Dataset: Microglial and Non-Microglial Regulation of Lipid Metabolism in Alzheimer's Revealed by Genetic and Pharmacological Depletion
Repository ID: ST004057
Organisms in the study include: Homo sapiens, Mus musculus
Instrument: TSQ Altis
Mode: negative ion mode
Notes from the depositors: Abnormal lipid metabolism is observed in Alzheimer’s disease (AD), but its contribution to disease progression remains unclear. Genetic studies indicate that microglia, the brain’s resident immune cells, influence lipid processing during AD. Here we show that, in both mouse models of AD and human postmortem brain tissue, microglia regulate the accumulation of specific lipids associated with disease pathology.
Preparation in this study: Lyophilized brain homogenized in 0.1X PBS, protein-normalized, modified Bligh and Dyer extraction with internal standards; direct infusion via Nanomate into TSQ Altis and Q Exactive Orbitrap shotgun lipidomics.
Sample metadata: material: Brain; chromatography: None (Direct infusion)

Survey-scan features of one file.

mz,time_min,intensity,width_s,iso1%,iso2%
957.6,0.13,2.8e4,5,-,-
829.3,0.13,2.8e4,4,73,-
679.9,0.13,2.8e4,9,-,-
995.5,0.13,2.5e4,6,69,-
954.1,0.13,2.5e4,3,-,-
603.9,0.13,2.5e4,6,-,-
692.9,0.13,2.4e4,6,-,-
938.4,0.13,2.4e4,9,-,-
949.4,0.13,2.4e4,13,-,-
982.4,0.13,2.3e4,4,-,-
682.2,0.13,2.3e4,6,-,-
915.4,0.13,2.3e4,5,-,-
893.9,0.13,2.2e4,6,-,-
964.9,0.13,2.2e4,4,-,-
872.2,0.13,2.2e4,4,-,-
846.1,0.13,2.1e4,3,-,-
933.5,0.13,2.1e4,5,-,-
966.5,0.13,2.0e4,5,82,-
972.5,0.13,2.0e4,8,-,-
608.3,0.13,2.0e4,5,-,-
908.4,0.13,2.0e4,7,-,-
625.1,0.15,9.2e4,4,-,-
684.4,0.15,5.3e4,4,-,-
757.0,0.15,5.0e4,7,-,-
838.4,0.15,4.6e4,8,72,-
753.1,0.15,4.4e4,26,-,-
783.4,0.15,3.8e4,6,72,-
633.1,0.15,3.6e4,3,61,-
930.6,0.15,3.5e4,6,71,-
807.4,0.15,3.2e4,5,-,-
778.3,0.15,3.2e4,15,-,-
779.4,0.15,2.8e4,7,-,-
906.7,0.15,2.7e4,9,71,-
978.1,0.15,2.5e4,4,-,-
798.9,0.15,2.4e4,6,-,-
781.1,0.15,2.4e4,10,-,-
799.6,0.15,2.4e4,7,-,-
990.0,0.15,2.3e4,6,-,-
977.1,0.15,2.3e4,6,51,-
911.2,0.15,2.3e4,6,-,-
847.0,0.15,2.2e4,16,-,-
998.0,0.15,2.2e4,4,-,-
905.7,0.15,2.0e4,7,-,-
661.2,0.15,2.0e4,11,-,-
817.2,0.16,8.3e4,10,-,-
767.4,0.16,5.9e4,3,-,-
643.1,0.16,4.8e4,8,42,-
769.2,0.16,3.9e4,10,-,-
926.7,0.16,3.7e4,3,-,-
623.1,0.16,3.4e4,7,-,-
884.4,0.16,3.2e4,15,-,-
979.3,0.16,3.0e4,4,42,-
961.3,0.16,2.9e4,5,-,-
754.9,0.16,2.8e4,10,-,-
602.5,0.16,2.6e4,9,-,-
813.3,0.16,2.6e4,8,-,-
780.0,0.16,2.6e4,7,-,-
641.1,0.16,2.5e4,4,-,-
724.0,0.16,2.4e4,5,-,-
603.1,0.16,2.2e4,5,-,-
944.7,0.16,2.1e4,8,-,-
739.3,0.16,2.0e4,7,-,-
791.3,0.17,5.9e4,8,64,-
810.3,0.17,3.7e4,24,-,-
945.0,0.17,3.5e4,7,-,-
953.5,0.17,3.1e4,3,-,-
809.2,0.17,3.0e4,6,-,-
905.2,0.17,2.8e4,9,-,-
983.5,0.17,2.7e4,5,-,-
743.6,0.17,2.7e4,3,-,-
621.1,0.17,2.5e4,14,-,-
957.3,0.17,2.4e4,8,-,-
955.2,0.17,2.2e4,8,-,-
986.6,0.17,2.1e4,6,98,-
773.3,0.19,1.1e5,4,-,-
669.0,0.19,6.7e4,18,-,-
815.2,0.19,6.7e4,5,-,-
859.2,0.19,5.5e4,18,-,-
902.2,0.19,3.8e4,6,-,-
963.3,0.19,3.8e4,5,-,-
801.4,0.19,3.7e4,6,61,-
673.0,0.19,3.2e4,6,-,-
841.6,0.19,3.1e4,9,-,-
825.5,0.19,3.1e4,6,-,-
886.1,0.19,3.0e4,11,-,-
683.0,0.19,3.0e4,6,-,-
935.1,0.19,2.8e4,6,89,-
856.8,0.19,2.7e4,6,-,-
607.9,0.19,2.7e4,3,-,-
869.2,0.19,2.6e4,5,-,-
988.2,0.19,2.6e4,6,-,-
928.4,0.19,2.5e4,3,-,-
934.5,0.19,2.5e4,7,-,-
884.8,0.19,2.3e4,7,-,-
917.9,0.19,2.2e4,8,-,-
925.2,0.19,2.0e4,6,-,-
731.2,0.20,1.1e5,3,57,-
774.3,0.20,9.5e4,8,-,-
790.7,0.20,7.0e4,8,-,-
815.4,0.20,6.2e4,9,-,-
